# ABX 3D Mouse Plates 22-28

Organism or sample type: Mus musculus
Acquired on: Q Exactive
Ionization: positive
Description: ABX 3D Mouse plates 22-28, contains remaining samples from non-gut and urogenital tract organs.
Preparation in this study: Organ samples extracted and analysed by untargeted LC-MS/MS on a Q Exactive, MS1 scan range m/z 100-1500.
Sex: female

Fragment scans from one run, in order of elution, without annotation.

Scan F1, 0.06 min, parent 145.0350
WEAK (<5%) at m/z 97.0074.
MEDIUM (5-25%) at m/z 84.9596 121.9659.
VERY STRONG (>60%) at m/z 122.0190.

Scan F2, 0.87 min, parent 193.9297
WEAK (<5%) at m/z 170.9139.
MEDIUM (5-25%) at m/z 188.9247 193.9295.
STRONG (25-60%) at m/z 58.0656.
VERY STRONG (>60%) at m/z 135.0439.

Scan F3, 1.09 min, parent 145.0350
WEAK (<5%) at m/z 104.0084.
MEDIUM (5-25%) at m/z 84.9596 97.0075 121.9658.
VERY STRONG (>60%) at m/z 122.0190.

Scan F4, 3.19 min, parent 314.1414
MEDIUM (5-25%) at m/z 107.0028 153.9254 218.8701.
STRONG (25-60%) at m/z 296.1307.
VERY STRONG (>60%) at m/z 314.1400.

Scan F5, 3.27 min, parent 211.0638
MEDIUM (5-25%) at m/z 56.9447 57.9638 103.0454 152.0708.
VERY STRONG (>60%) at m/z 84.9596 211.0635.

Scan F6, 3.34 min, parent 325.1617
WEAK (<5%) at m/z 64.9775 68.0018 114.9870 135.9991 183.0723 200.2319 244.1391 307.1520.
MEDIUM (5-25%) at m/z 281.1364.
VERY STRONG (>60%) at m/z 325.1614.

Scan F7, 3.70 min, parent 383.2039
WEAK (<5%) at m/z 83.9104 84.0804.
MEDIUM (5-25%) at m/z 105.9185 155.0097 211.1324 265.1854 273.1839 291.1942 365.2336.
VERY STRONG (>60%) at m/z 383.2038.

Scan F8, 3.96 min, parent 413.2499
MEDIUM (5-25%) at m/z 51.0047 190.0559 301.7753 411.7470.
VERY STRONG (>60%) at m/z 413.2504.

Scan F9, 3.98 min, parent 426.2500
WEAK (<5%) at m/z 62.9609.
MEDIUM (5-25%) at m/z 281.1033 282.1142 391.3989 396.8933.
VERY STRONG (>60%) at m/z 280.0996 426.2547.

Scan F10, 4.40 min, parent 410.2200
WEAK (<5%) at m/z 351.8544.
MEDIUM (5-25%) at m/z 269.1052 333.1737 370.1972 387.2067.
STRONG (25-60%) at m/z 229.0751 351.1841.
VERY STRONG (>60%) at m/z 369.1955.

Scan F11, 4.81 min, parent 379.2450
WEAK (<5%) at m/z 69.0244 95.8552 95.8746 146.8470 161.8873 270.7683 294.9124 346.1952.
VERY STRONG (>60%) at m/z 379.2453.

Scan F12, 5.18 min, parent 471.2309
WEAK (<5%) at m/z 80.0273 243.0931 279.8376.
MEDIUM (5-25%) at m/z 98.9841 229.0749 266.3205 351.1831 369.1947.
VERY STRONG (>60%) at m/z 471.2350.

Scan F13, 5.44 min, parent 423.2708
VERY STRONG (>60%) at m/z 74.9877 123.1437 142.1487 196.8401.

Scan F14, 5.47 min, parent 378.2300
MEDIUM (5-25%) at m/z 93.0699 99.0803 209.0123 267.9685.
VERY STRONG (>60%) at m/z 378.2314.

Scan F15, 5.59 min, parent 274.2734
WEAK (<5%) at m/z 79.8761 84.9597 88.0757 102.0911 104.1067 106.0861 116.9128 184.0733 254.3016 256.2623.
VERY STRONG (>60%) at m/z 274.2734.

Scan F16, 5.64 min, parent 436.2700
WEAK (<5%) at m/z 54.0337 84.9329 115.1320 187.9687 231.9328 340.1802.
VERY STRONG (>60%) at m/z 436.2741.

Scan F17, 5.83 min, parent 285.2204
WEAK (<5%) at m/z 69.0702 141.0694 143.0852 159.1168 173.0959 173.1320 211.1475.
MEDIUM (5-25%) at m/z 57.0703 95.0852 117.0696 131.0858 145.1008 157.1007 169.1013 171.1163 183.1163 197.1324 201.1269 241.1954 267.2096.
STRONG (25-60%) at m/z 129.0696.
VERY STRONG (>60%) at m/z 285.2192.

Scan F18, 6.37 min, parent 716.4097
MEDIUM (5-25%) at m/z 125.0004 129.9326 146.9821 173.1347 181.8342 353.1003 394.2221 420.9429 533.3416 635.3341 657.3250.
STRONG (25-60%) at m/z 86.0965.
VERY STRONG (>60%) at m/z 184.0730.

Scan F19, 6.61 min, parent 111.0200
WEAK (<5%) at m/z 96.0092.
MEDIUM (5-25%) at m/z 70.9421 77.9988 89.0019 98.0071.
STRONG (25-60%) at m/z 87.0040 97.0094.
VERY STRONG (>60%) at m/z 88.0042.

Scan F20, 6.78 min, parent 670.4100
WEAK (<5%) at m/z 67.0543 109.1007.
MEDIUM (5-25%) at m/z 611.3313.
STRONG (25-60%) at m/z 86.0964 146.9816 487.3391.
VERY STRONG (>60%) at m/z 184.0731.

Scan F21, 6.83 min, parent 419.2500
MEDIUM (5-25%) at m/z 184.0732.
STRONG (25-60%) at m/z 98.9841.
VERY STRONG (>60%) at m/z 155.0101 183.0415.

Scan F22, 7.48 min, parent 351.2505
MEDIUM (5-25%) at m/z 67.0542 71.0860 73.9796 81.0696 93.0698 95.0852 121.1010 135.1163.
VERY STRONG (>60%) at m/z 351.2496.

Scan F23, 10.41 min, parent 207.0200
MEDIUM (5-25%) at m/z 165.1131 165.9908 184.0009.
STRONG (25-60%) at m/z 133.9745.
VERY STRONG (>60%) at m/z 115.9639.

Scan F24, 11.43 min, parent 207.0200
MEDIUM (5-25%) at m/z 165.1136 165.9905 184.0007.
STRONG (25-60%) at m/z 133.9743.
VERY STRONG (>60%) at m/z 115.9639.

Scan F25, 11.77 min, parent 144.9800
MEDIUM (5-25%) at m/z 62.9294 103.9554.
VERY STRONG (>60%) at m/z 121.9660.

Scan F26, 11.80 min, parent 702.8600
WEAK (<5%) at m/z 294.9375.
MEDIUM (5-25%) at m/z 184.0734 362.9269.
STRONG (25-60%) at m/z 90.9766 158.9641.
VERY STRONG (>60%) at m/z 226.9515.

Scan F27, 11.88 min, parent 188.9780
MEDIUM (5-25%) at m/z 73.0394 81.9686 84.9598 97.9914 120.9652 122.9647 123.9639 136.9599 160.8724.
STRONG (25-60%) at m/z 56.9653 118.9491 119.9572 156.9700.
VERY STRONG (>60%) at m/z 148.0872 172.0874.

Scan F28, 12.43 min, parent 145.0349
WEAK (<5%) at m/z 55.9348 90.9475 97.0074 126.9552.
MEDIUM (5-25%) at m/z 62.9294 84.9597 103.9552 118.9671.
VERY STRONG (>60%) at m/z 121.9660 122.0191.
